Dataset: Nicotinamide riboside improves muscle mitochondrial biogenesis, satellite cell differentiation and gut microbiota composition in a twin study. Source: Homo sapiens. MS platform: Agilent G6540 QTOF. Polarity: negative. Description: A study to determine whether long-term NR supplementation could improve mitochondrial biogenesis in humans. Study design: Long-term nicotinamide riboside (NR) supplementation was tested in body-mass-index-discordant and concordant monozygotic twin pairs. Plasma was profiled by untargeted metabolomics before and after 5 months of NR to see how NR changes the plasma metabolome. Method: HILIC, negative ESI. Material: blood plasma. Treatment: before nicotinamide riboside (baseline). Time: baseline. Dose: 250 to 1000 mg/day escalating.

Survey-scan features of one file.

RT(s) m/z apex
301 298.993 1.5e3
301 398.994 1.4e3
301 642.996 1.4e3
301 684.996 1.4e3
301 464.997 1.4e3
301 702.996 1.3e3
301 534.994 1.3e3
301 664.996 1.3e3
301 310.993 1.2e3
301 278.989 1.2e3
301 792.997 1.2e3
301 798.999 1.2e3
301 272.994 1.2e3
302 338.993 2.1e3
302 346.996 1.9e3
302 180.989 1.7e3
302 530.994 1.7e3
302 380.987 1.7e3
302 654.999 1.7e3
302 448.993 1.6e3
302 740.996 1.5e3
302 632.996 1.5e3
302 576.990 1.4e3
302 724.998 1.4e3
302 758.999 1.3e3
302 644.993 1.3e3
302 154.974 1.3e3
302 772.994 1.2e3
302 670.996 1.2e3
302 708.988 1.2e3
302 456.992 1.8e3
302 334.991 1.6e3
302 262.991 1.4e3
302 386.989 1.4e3
302 354.988 1.4e3
302 520.990 1.3e3
302 609.001 1.2e3
303 410.992 1.9e3
303 554.997 1.8e3
303 522.996 1.8e3
